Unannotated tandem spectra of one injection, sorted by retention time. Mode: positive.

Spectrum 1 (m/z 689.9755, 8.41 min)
m/z        RA
---------------------
103.0432   420
117.0951   999
157.1268   425
175.1364   805
233.1784   341
389.2537   428
549.3289   359
630.4228   361
665.4031   340
686.4655   531

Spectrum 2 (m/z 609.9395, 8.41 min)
m/z        RA
---------------------
117.0958   162
135.1215   139
189.1670   161
203.1829   132
205.1987   121
217.1995   128
285.2627   170
369.3531   999
370.3553   320
505.3347   115

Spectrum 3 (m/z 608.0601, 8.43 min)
m/z        RA
---------------------
149.1366   189
215.1797   158
257.2302   122
369.3547   999
370.3572   314
389.2469   153
447.2910   190
505.3327   137
606.0466   258
606.3830   371

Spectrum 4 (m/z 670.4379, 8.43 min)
m/z        RA
---------------------
117.0960   49
175.1368   27
186.1257   24
313.1986   25
389.2521   33
447.2651   33
505.2958   28
563.3365   36
641.4378   50
670.4370   999

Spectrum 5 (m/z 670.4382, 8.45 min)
m/z        RA
---------------------
117.0949   60
175.1364   33
233.1782   26
389.2494   22
447.2599   36
505.3010   30
621.3833   33
641.4341   31
641.9397   32
670.4391   999

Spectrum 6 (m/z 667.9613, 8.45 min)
m/z        RA
---------------------
117.0949   423
175.1373   444
389.2460   300
447.2583   326
505.3024   280
621.3796   287
641.4315   533
664.7618   809
665.1007   999
665.4349   566

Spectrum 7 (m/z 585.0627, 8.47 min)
m/z        RA
---------------------
89.0658    400
117.0959   680
313.2012   439
389.2544   999
447.2920   424
495.2804   322
505.3326   380
578.8746   353
582.3898   264
583.3983   337

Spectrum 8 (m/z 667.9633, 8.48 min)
m/z        RA
---------------------
117.0955   633
175.1362   324
447.2548   260
621.3862   321
641.4343   357
641.9426   290
664.4498   309
664.7632   941
665.1002   999
665.4381   638

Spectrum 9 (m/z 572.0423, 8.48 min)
m/z        RA
---------------------
117.0959   128
133.0928   56
175.1376   97
313.1955   98
331.2107   61
389.2537   126
393.2073   94
447.2985   76
570.0327   64
572.0395   999

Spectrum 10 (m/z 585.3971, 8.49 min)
m/z        RA
---------------------
117.0949   934
175.1353   602
331.2109   534
371.2415   490
389.2545   999
437.2364   643
447.2957   987
563.3810   566
582.0371   728
582.3734   538

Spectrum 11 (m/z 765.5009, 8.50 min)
m/z        RA
---------------------
117.0962   84
157.1260   33
175.1370   55
186.1276   32
233.1779   44
389.2549   40
447.2937   37
579.3347   33
753.4670   47
765.5013   999

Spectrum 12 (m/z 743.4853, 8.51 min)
m/z        RA
---------------------
99.0843    28
117.0950   58
157.1069   33
157.1271   31
175.1364   66
186.1291   30
389.2514   43
477.2693   31
651.3914   30
743.4870   999

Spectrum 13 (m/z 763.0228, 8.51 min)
m/z        RA
---------------------
99.0841    400
117.0949   999
157.1272   516
175.1365   959
186.1283   383
233.1790   655
447.2964   501
579.3406   373
637.3769   526
759.5121   465

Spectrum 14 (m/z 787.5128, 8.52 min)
m/z        RA
---------------------
117.0954   95
157.1074   50
175.1354   76
186.1278   49
233.1762   48
389.2563   44
447.2952   43
681.4055   31
739.4474   43
787.5134   999

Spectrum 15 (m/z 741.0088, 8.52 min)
m/z        RA
---------------------
99.0846    361
103.0448   364
115.0796   301
117.0958   999
157.1258   318
175.1361   754
233.1775   456
447.2967   354
563.3757   314
737.4966   390

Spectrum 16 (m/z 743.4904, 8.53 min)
m/z        RA
---------------------
103.0434   27
117.0958   77
157.1241   27
175.1365   49
389.2532   36
447.2944   30
505.3363   25
651.3931   31
709.4390   29
743.4875   999

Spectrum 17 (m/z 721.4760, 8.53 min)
m/z        RA
---------------------
117.0958   73
157.1269   27
175.1357   36
233.1797   41
389.2542   26
433.2433   28
491.2824   31
607.3687   28
665.4136   34
721.4745   999

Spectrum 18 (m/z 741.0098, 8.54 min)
m/z        RA
---------------------
103.0439   394
117.0954   999
157.1108   422
175.1372   764
233.1783   490
313.1985   331
419.2275   345
505.3386   394
535.3088   335
737.4963   481

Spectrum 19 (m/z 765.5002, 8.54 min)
m/z        RA
---------------------
99.0850    32
117.0964   81
175.1362   69
186.1284   26
233.1780   25
347.1700   25
389.2526   38
637.3740   26
753.4630   30
765.4995   999

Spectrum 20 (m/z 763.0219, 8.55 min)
m/z        RA
---------------------
115.0802   248
117.0943   789
157.1253   251
175.1361   765
233.1767   292
389.2541   253
405.2101   248
579.3415   240
759.5178   999
760.0112   440

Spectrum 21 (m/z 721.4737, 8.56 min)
m/z        RA
---------------------
99.0868    25
103.0447   27
117.0955   53
157.1073   26
175.1370   51
233.1769   36
389.2537   36
447.2935   34
549.3285   35
721.4736   999

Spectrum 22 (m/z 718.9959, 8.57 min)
m/z        RA
---------------------
103.0450   457
117.0954   999
157.1268   379
175.1364   955
233.1774   448
389.2542   349
433.2456   343
491.2838   337
549.3278   328
665.4099   389

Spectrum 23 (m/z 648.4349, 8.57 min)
m/z        RA
---------------------
117.0973   360
157.1279   205
175.1363   241
389.2547   289
447.2911   308
590.7280   468
612.4205   274
612.9101   242
645.4617   284
648.4272   999

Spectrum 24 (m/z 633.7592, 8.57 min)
m/z        RA
---------------------
117.0958   999
157.1278   358
175.1357   651
233.1789   488
331.2100   427
371.2439   350
389.2553   735
447.2957   752
505.3325   773
563.3785   547

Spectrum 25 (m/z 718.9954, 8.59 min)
m/z        RA
---------------------
108.0921   427
115.0807   362
117.0949   690
157.1078   404
157.1264   423
175.1374   999
447.2942   561
549.3305   424
715.4819   463
715.9882   384

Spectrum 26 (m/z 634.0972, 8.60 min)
m/z        RA
---------------------
117.0964   583
175.1379   561
233.1792   571
313.2039   501
389.2531   701
447.2955   999
505.3375   620
563.3776   431
583.3309   395
621.4227   403

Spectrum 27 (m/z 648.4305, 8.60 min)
m/z        RA
---------------------
117.0951   244
389.2565   124
447.2957   127
590.7260   128
612.4163   333
612.9174   188
645.0766   158
645.4114   120
645.4701   107
648.4240   999

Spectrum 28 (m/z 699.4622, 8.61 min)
m/z        RA
---------------------
99.0858    31
115.0801   28
117.0587   27
117.0956   74
175.1356   27
313.1970   27
389.2524   31
447.2945   36
639.4150   30
699.4601   999

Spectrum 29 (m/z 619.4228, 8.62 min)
m/z        RA
---------------------
117.0954   999
133.0906   454
175.1371   473
389.2539   915
447.2957   750
455.2758   337
505.3305   338
539.2950   342
571.3586   356
597.3450   337

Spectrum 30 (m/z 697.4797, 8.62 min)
m/z        RA
---------------------
117.0596   330
117.0948   999
133.0904   355
175.1371   832
233.1770   620
389.2551   486
447.2925   691
505.3006   392
563.3426   345
621.3897   379

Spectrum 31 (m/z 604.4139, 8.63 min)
m/z        RA
---------------------
99.0859    478
117.0954   999
133.0899   437
331.2098   456
389.2516   666
437.2367   443
447.2933   819
505.3376   595
553.3188   582
563.3839   415

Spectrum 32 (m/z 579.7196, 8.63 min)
m/z        RA
---------------------
117.0948   205
157.1269   107
175.1380   126
389.2554   216
447.2923   210
576.7084   691
577.0452   999
577.3828   652
577.7171   254
578.0403   110

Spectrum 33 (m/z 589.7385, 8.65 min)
m/z        RA
---------------------
89.0665    373
117.0955   597
133.0912   460
175.1355   431
313.2020   597
389.2538   999
393.2122   539
447.2935   806
505.3315   540
567.3408   464

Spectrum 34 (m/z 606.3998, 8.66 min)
m/z        RA
---------------------
117.0954   185
133.0918   56
175.1368   94
389.2509   123
404.2414   57
447.2917   84
505.3394   92
563.3743   61
603.4196   81
606.3970   999

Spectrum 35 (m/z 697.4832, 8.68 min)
m/z        RA
---------------------
117.0613   445
117.0944   999
175.1362   784
389.2470   451
447.2643   509
447.2971   836
563.3456   439
670.4578   604
670.9606   452
679.4240   470

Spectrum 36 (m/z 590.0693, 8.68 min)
m/z        RA
---------------------
117.0950   999
133.0875   513
175.1365   696
177.1154   532
331.2140   541
389.2519   937
393.2154   665
447.2964   880
505.3352   606
563.3758   479

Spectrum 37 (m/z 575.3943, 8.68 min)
m/z        RA
---------------------
117.0949   999
133.0897   537
175.1371   884
313.2015   580
331.2080   561
349.1872   575
389.2506   881
447.2903   972
505.3326   887
563.3702   753

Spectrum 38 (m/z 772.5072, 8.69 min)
m/z        RA
---------------------
117.0956   91
157.1255   37
175.1373   66
233.1779   37
389.2559   39
447.2911   34
505.3381   40
535.3101   31
593.3541   32
772.5082   999

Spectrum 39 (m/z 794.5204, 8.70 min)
m/z        RA
---------------------
117.0964   66
157.1087   31
175.1375   59
186.1295   44
389.2506   37
405.2087   33
447.2916   39
637.3796   36
695.4210   36
794.5214   999

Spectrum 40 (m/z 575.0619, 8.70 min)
m/z        RA
---------------------
117.0956   594
175.1375   443
313.2027   300
331.2067   314
349.1835   567
371.2387   318
389.2503   999
447.2921   765
505.3251   418
563.3739   494

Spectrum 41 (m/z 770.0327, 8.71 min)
m/z        RA
---------------------
99.0854    289
117.0957   999
157.1272   481
175.1374   643
186.1288   356
233.1774   508
389.2518   306
651.3939   280
709.4332   279
767.4747   403

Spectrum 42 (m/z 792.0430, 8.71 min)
m/z        RA
---------------------
117.0948   999
157.1267   515
175.1371   915
186.1266   465
233.1761   530
389.2545   706
563.3807   470
753.4612   528
788.5297   960
789.0270   477

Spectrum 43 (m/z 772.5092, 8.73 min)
m/z        RA
---------------------
117.0955   63
157.1256   32
175.1358   45
186.1273   32
389.2491   43
447.2939   50
505.3317   32
709.4277   36
767.4758   31
772.5056   999

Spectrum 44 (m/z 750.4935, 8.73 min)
m/z        RA
---------------------
117.0949   61
175.1365   42
389.2517   38
433.2443   33
447.2922   35
747.4852   86
747.8179   100
748.1519   68
748.4842   34
750.4937   999

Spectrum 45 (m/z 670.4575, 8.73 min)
m/z        RA
---------------------
117.0961   73
175.1359   58
313.2010   47
389.2560   72
447.2940   70
505.3352   57
563.3784   73
610.4096   50
621.4178   42
670.4563   999

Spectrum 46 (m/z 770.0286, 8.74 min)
m/z        RA
---------------------
108.0912   257
115.0796   296
117.0956   999
175.1356   820
389.2531   381
505.3382   281
535.3132   264
651.3904   300
766.5214   326
767.4778   255

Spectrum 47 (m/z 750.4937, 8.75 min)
m/z        RA
---------------------
117.0960   51
157.1265   41
175.1367   55
389.2487   37
447.2941   36
747.4841   94
747.8168   101
748.1539   68
748.4849   40
750.4933   999

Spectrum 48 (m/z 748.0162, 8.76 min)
m/z        RA
---------------------
117.0952   704
175.1363   593
233.1783   388
389.2511   416
447.2917   405
665.4062   291
744.8449   856
745.1837   999
745.5116   958
745.8494   340

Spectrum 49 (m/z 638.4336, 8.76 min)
m/z        RA
---------------------
115.0790   378
117.0949   999
133.0902   852
157.1259   464
175.1355   785
177.1171   429
233.1793   424
389.2515   767
447.2933   868
505.3371   709

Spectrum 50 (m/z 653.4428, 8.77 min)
m/z        RA
---------------------
99.0854    506
117.0956   999
133.0897   487
175.1371   792
389.2525   804
447.2920   767
505.3415   612
583.3316   480
621.4236   456
641.3708   567

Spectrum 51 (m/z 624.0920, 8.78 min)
m/z        RA
---------------------
115.0805   421
117.0962   862
133.0905   719
175.1371   592
389.2511   643
447.2951   731
563.3805   340
620.7374   472
621.4120   465
622.0285   999

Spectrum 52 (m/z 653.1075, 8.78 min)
m/z        RA
---------------------
99.0850    432
115.0802   467
117.0952   999
133.0902   583
157.1263   410
175.1369   774
447.2899   585
505.3305   407
649.7487   747
650.0825   844

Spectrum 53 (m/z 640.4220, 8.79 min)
m/z        RA
---------------------
117.0963   103
133.0886   54
175.1361   81
313.2007   53
331.2118   58
389.2507   79
447.2932   115
505.3359   90
563.3785   75
640.4189   999

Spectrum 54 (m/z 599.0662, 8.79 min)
m/z        RA
---------------------
117.0972   274
175.1393   181
363.1605   158
389.2551   248
447.2924   298
505.3367   198
596.0590   905
596.3938   999
596.7263   514
597.0597   279

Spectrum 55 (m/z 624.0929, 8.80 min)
m/z        RA
---------------------
115.0802   551
117.0958   852
133.0901   499
389.2507   592
447.2896   763
505.3339   409
563.3790   441
611.3604   530
621.4119   431
622.0270   999

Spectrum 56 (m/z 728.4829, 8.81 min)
m/z        RA
---------------------
117.0957   71
157.1244   35
175.1365   53
389.2528   42
447.2582   31
447.2938   47
505.3104   37
621.3808   34
679.4221   29
728.4816   999

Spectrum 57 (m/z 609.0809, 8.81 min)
m/z        RA
---------------------
117.0957   926
175.1366   789
233.1773   566
389.2540   999
411.2514   539
447.2975   989
505.3349   643
606.0609   664
606.3953   599
606.7310   441

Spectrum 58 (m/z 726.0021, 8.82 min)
m/z        RA
---------------------
117.0956   999
157.1267   425
175.1367   917
233.1774   444
389.2207   473
389.2514   551
447.2861   455
505.3035   477
505.3355   433
679.4260   434

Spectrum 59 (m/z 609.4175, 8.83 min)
m/z        RA
---------------------
115.0792   391
117.0964   999
133.0901   500
157.1269   343
175.1363   837
389.2510   938
393.2100   498
447.2917   904
505.3334   607
563.3754   390

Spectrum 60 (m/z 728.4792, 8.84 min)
m/z        RA
---------------------
117.0943   61
157.1263   27
175.1359   58
389.2533   38
447.2558   34
447.2962   37
505.3006   26
505.3351   33
679.4321   27
728.4815   999

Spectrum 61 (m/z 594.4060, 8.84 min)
m/z        RA
---------------------
117.0947   999
133.0905   431
175.1366   333
331.2140   441
349.1870   434
389.2510   851
447.2914   752
505.3302   579
563.3782   445
591.3880   551

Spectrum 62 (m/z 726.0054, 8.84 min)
m/z        RA
---------------------
117.0960   999
157.1269   407
175.1363   816
389.2542   427
447.2554   494
447.2893   339
505.3284   356
563.3410   320
703.7950   306
722.4859   350

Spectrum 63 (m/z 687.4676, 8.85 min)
m/z        RA
---------------------
89.0644    459
117.0950   999
133.0913   731
157.1272   417
175.1365   635
177.1162   699
233.1778   403
629.4244   479
630.0992   347
684.4312   380

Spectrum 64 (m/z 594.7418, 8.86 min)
m/z        RA
---------------------
117.0954   825
175.1372   624
233.1775   459
331.2083   472
389.2491   850
407.2269   505
447.2930   999
505.3326   698
563.3681   565
581.3489   561

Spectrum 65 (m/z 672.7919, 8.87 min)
m/z        RA
---------------------
89.0654    43
117.0953   91
133.0889   46
157.1257   42
175.1376   50
669.4412   136
669.7632   61
669.9543   150
670.4573   999
670.9589   720

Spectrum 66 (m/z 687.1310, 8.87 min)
m/z        RA
---------------------
115.0797   403
117.0959   999
133.0899   888
157.1253   478
175.1385   656
177.1155   637
447.2914   542
629.4207   577
629.7551   583
684.1065   378

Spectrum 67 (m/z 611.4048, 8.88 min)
m/z        RA
---------------------
117.0963   143
133.0916   90
175.1378   115
389.2565   206
393.2122   133
447.2940   148
498.3130   96
505.3347   142
563.3796   113
611.3997   999

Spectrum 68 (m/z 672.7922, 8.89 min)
m/z        RA
---------------------
89.0647    65
99.0856    71
117.0958   83
133.0906   77
175.1367   71
669.4435   165
669.7664   81
669.9475   106
670.4570   999
670.9605   714

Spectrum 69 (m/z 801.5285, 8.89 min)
m/z        RA
---------------------
99.0849    32
117.0950   72
175.1369   58
186.1283   31
233.1790   35
389.2521   38
447.2954   47
709.4329   32
767.4790   35
801.5287   999

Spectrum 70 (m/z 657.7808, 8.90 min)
m/z        RA
---------------------
89.0652    759
115.0789   660
117.0956   999
133.0904   510
175.1362   951
177.1154   639
447.2935   697
600.4025   531
655.0995   591
655.4327   831

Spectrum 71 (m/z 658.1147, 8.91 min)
m/z        RA
---------------------
89.0646    451
115.0801   436
117.0952   999
133.0910   735
175.1374   579
177.1162   439
233.1775   454
505.3356   486
654.7585   497
655.4285   516

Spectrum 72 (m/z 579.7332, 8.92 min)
m/z        RA
---------------------
117.0958   966
186.1280   384
299.1428   440
313.2017   364
331.2096   360
363.2040   444
389.2522   735
447.2920   999
505.3341   508
563.3763   468

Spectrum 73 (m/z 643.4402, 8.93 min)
m/z        RA
---------------------
87.0493    429
89.0652    632
117.0953   935
133.0906   646
175.1372   516
389.2497   529
447.2952   479
640.0887   620
640.4188   999
641.4340   424

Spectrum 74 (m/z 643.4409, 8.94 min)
m/z        RA
---------------------
87.0498    495
89.0656    473
115.0802   524
117.0961   999
133.0901   739
175.1370   600
389.2498   644
505.3322   503
640.0805   483
640.4183   576

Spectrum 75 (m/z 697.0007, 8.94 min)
m/z        RA
---------------------
117.0950   999
157.1088   301
175.1371   950
313.2053   323
389.2516   753
447.2954   885
505.3347   606
563.3782   373
621.4204   504
679.4622   367

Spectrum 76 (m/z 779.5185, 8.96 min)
m/z        RA
---------------------
115.0809   33
117.0962   96
157.1077   34
157.1260   42
175.1360   68
186.1286   64
233.1787   50
389.2505   56
447.2967   40
779.5163   999

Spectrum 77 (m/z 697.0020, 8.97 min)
m/z        RA
---------------------
117.0958   999
175.1372   619
233.1795   370
331.2134   283
389.2540   564
447.2949   696
505.3330   513
563.3754   515
621.4179   453
679.4622   308

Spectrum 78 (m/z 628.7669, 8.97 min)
m/z        RA
---------------------
117.0956   999
133.0896   479
175.1380   785
177.1164   471
371.2447   376
447.2915   586
505.3414   458
563.3786   394
625.4059   714
625.7401   500

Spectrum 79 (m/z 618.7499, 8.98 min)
m/z        RA
---------------------
117.0950   245
175.1379   102
233.1787   102
389.2541   139
447.2951   130
505.3357   107
615.4069   801
615.7418   999
616.0765   619
616.4106   265

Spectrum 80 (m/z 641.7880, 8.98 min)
m/z        RA
---------------------
117.0964   873
133.0912   659
175.1366   999
389.2551   626
447.2956   712
505.3346   724
563.3786   615
639.4084   868
639.7479   764
640.0803   711

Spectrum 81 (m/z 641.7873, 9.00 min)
m/z        RA
---------------------
117.0958   515
133.0906   321
175.1378   233
389.2520   371
447.2923   355
505.3340   402
563.3787   288
639.4106   793
639.7487   999
640.0782   510

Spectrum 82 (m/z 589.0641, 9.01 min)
m/z        RA
---------------------
117.0947   504
175.1371   319
299.1411   999
300.1467   799
301.1567   443
389.2564   372
447.2918   400
586.0505   570
586.3882   441
586.7242   325

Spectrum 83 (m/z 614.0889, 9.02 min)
m/z        RA
---------------------
117.0951   859
133.0899   472
175.1364   303
389.2500   568
447.2925   617
505.3309   535
563.3767   467
611.3934   999
611.8930   384
612.3942   305

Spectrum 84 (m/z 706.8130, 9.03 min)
m/z        RA
---------------------
99.0849    381
115.0797   381
117.0951   999
133.0913   727
157.1266   490
175.1369   641
177.1159   571
233.1780   370
648.7686   306
703.7966   297

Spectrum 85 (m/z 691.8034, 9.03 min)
m/z        RA
---------------------
115.0800   551
117.0961   999
133.0904   702
175.1376   925
233.1756   424
389.2551   648
447.2906   512
505.3347   469
688.7811   748
689.1162   481

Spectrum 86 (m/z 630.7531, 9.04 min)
m/z        RA
---------------------
117.0954   187
223.0678   299
225.0457   201
285.0110   192
299.0644   276
355.0712   503
356.0724   197
389.2522   269
447.2957   288
630.7490   999

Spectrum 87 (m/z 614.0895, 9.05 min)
m/z        RA
---------------------
99.0855    424
117.0956   999
175.1375   881
313.1987   450
389.2509   978
447.2919   922
505.3331   881
563.3729   911
611.3903   969
611.8892   613

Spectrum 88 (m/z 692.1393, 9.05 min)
m/z        RA
---------------------
115.0800   506
117.0954   999
133.0906   715
175.1364   758
177.1167   599
389.2539   506
447.2939   576
505.3340   536
688.7832   604
689.1135   495

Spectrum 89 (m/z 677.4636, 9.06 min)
m/z        RA
---------------------
117.0949   764
133.0902   647
157.1278   464
175.1379   601
177.1154   477
233.1778   518
667.4278   464
674.1075   547
674.4407   999
675.1022   419

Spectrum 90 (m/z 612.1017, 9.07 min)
m/z        RA
---------------------
87.0503    292
89.0661    308
175.1366   458
349.1845   380
389.2507   516
447.2862   829
505.3349   476
563.3764   369
610.0603   999
610.3959   983

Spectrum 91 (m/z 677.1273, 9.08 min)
m/z        RA
---------------------
89.0655    534
99.0851    391
117.0959   999
133.0902   714
157.1274   439
175.1374   512
177.1154   518
674.1006   338
674.4435   346
674.7745   315

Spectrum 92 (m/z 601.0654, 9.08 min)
m/z        RA
---------------------
117.0957   128
175.1368   68
313.2001   71
363.2003   62
371.2445   65
389.2505   176
447.2935   145
505.3400   142
563.3765   92
601.0650   999

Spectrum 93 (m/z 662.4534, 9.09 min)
m/z        RA
---------------------
99.0849    264
117.0961   566
133.0903   643
175.1369   438
177.1160   308
233.1793   395
659.4318   861
659.7646   999
660.0997   390
660.4341   344

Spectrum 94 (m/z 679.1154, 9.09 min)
m/z        RA
---------------------
89.0661    78
99.0857    53
117.0959   88
133.0910   86
175.1362   69
389.2488   66
676.4257   58
677.0867   54
677.4144   72
679.1144   999

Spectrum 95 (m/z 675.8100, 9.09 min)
m/z        RA
---------------------
89.0645    542
115.0797   433
117.0952   999
133.0901   813
175.1373   706
177.1170   509
389.2497   449
447.2882   463
673.7693   514
674.1073   819

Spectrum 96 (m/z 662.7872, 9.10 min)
m/z        RA
---------------------
99.0860    353
117.0955   999
133.0898   633
175.1361   533
177.1174   492
447.2917   351
505.3318   364
659.4260   609
659.7650   408
660.1024   357

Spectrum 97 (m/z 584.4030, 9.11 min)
m/z        RA
---------------------
117.0955   568
133.0899   417
175.1362   483
299.1416   999
301.1569   601
377.2129   340
389.2474   699
447.2947   842
505.3349   584
582.3773   504

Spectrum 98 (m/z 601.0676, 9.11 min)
m/z        RA
---------------------
117.0955   169
157.1277   58
313.2018   85
331.2153   81
389.2531   132
447.2940   130
454.2862   65
505.3351   112
595.3672   95
601.0651   999

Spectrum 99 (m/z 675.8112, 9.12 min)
m/z        RA
---------------------
117.0952   999
133.0904   641
175.1363   543
389.2516   496
447.2924   670
505.3343   636
563.3806   463
673.4377   584
673.7703   661
674.1078   630

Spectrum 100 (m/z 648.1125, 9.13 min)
m/z        RA
---------------------
87.0508    377
89.0649    467
117.0948   715
133.0904   730
175.1367   643
233.1765   438
389.2531   473
447.2917   699
644.7582   489
645.0921   999

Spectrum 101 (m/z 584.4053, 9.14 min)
m/z        RA
---------------------
117.0956   986
299.1407   922
301.1590   614
313.2023   553
389.2531   999
447.2973   753
505.3345   610
581.0454   665
581.3805   546
581.7116   542

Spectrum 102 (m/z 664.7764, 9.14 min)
m/z        RA
---------------------
117.0950   138
133.0915   112
175.1380   93
389.2552   111
433.2704   78
447.2910   127
505.3354   114
563.3727   85
609.4127   79
664.7737   999

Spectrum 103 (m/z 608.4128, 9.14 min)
m/z        RA
---------------------
87.0495    500
117.0948   864
175.1355   587
233.1820   506
389.2509   999
447.2943   886
505.3380   620
605.3893   770
605.7287   703
606.3934   686

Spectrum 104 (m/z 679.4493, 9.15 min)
m/z        RA
---------------------
117.0958   203
175.1366   128
389.2533   163
447.2913   218
505.3364   166
563.3769   126
621.4187   99
677.0804   83
677.4099   137
679.4503   999

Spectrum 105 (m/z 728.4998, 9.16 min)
m/z        RA
---------------------
117.0956   76
175.1365   49
233.1788   30
389.2533   76
447.2927   83
505.3361   69
563.3783   57
621.4185   50
679.4608   42
728.4998   999

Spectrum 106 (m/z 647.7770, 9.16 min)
m/z        RA
---------------------
89.0654    315
117.0961   999
133.0896   621
175.1357   472
389.2503   392
447.2935   503
505.3342   474
563.3743   366
621.4208   420
644.7567   502

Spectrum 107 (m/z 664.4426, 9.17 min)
m/z        RA
---------------------
117.0954   135
133.0906   82
175.1367   96
389.2536   131
447.2950   145
491.3045   64
505.3362   87
563.3803   67
621.4209   66
664.4396   999

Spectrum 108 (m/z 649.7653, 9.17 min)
m/z        RA
---------------------
117.0964   95
133.0899   63
175.1382   67
389.2516   96
393.2121   51
447.2950   108
469.2895   48
505.3351   81
563.3784   58
649.7650   999

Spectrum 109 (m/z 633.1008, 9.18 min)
m/z        RA
---------------------
87.0496    401
117.0954   999
133.0900   555
175.1372   547
389.2534   609
447.2954   432
505.3371   417
563.3721   439
630.0828   694
630.4177   527

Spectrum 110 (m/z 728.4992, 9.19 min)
m/z        RA
---------------------
99.0855    35
117.0958   72
175.1370   34
389.2509   61
447.2939   87
505.3356   61
563.3776   52
621.4201   53
679.4618   40
728.4990   999

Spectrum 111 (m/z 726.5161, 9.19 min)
m/z        RA
---------------------
99.0857    545
115.0801   475
117.0955   999
175.1365   788
233.1773   532
389.2503   663
447.2950   775
505.3380   725
563.3764   610
679.4604   508

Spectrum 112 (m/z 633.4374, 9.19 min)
m/z        RA
---------------------
99.0849    373
117.0955   999
133.0894   384
175.1373   656
389.2532   834
447.2942   991
505.3306   894
563.3777   496
621.4182   555
630.4125   528

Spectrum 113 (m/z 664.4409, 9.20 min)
m/z        RA
---------------------
117.0955   124
133.0905   69
175.1363   99
233.1788   72
389.2532   117
447.2924   130
505.3343   125
563.3784   117
621.4160   69
664.4395   999

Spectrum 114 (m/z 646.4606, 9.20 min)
m/z        RA
---------------------
117.0957   467
175.1356   259
389.2525   357
393.2097   259
447.2921   427
505.3357   368
563.3753   282
644.0843   898
644.4210   999
644.7565   673

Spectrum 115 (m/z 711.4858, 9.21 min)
m/z        RA
---------------------
87.0493    282
89.0641    339
99.0847    367
115.0803   352
117.0957   999
133.0910   594
175.1371   660
707.7939   368
708.1299   511
708.4703   535

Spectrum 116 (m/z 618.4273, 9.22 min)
m/z        RA
---------------------
99.0851    460
117.0957   999
175.1389   480
389.2535   760
447.2939   754
505.3352   720
563.3786   419
595.3680   470
615.4080   712
615.7375   600

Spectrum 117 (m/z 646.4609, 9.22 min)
m/z        RA
---------------------
117.0955   287
133.0909   148
175.1371   192
389.2543   313
447.2941   246
505.3353   143
621.4240   145
644.0869   961
644.4205   999
644.7556   596

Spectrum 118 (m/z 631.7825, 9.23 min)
m/z        RA
---------------------
117.0960   638
175.1357   447
389.2479   748
447.2935   959
505.3289   671
563.3770   647
621.4216   424
629.4105   656
629.7444   999
630.0787   725

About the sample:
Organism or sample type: Mus musculus
Instrument: impact
Study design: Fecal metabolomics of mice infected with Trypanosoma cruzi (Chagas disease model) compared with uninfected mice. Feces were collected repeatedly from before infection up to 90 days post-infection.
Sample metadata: extract: 50% methanol; infection phase: post; time: day 49 post-infection; method: LC-MS C18 positive ESI, maXis Impact; health: Chagas disease (infected); treatment: Trypanosoma cruzi infection (CL+Luc); material: feces; latitude and longitude as deposited: 32.84 N, 117.26 W
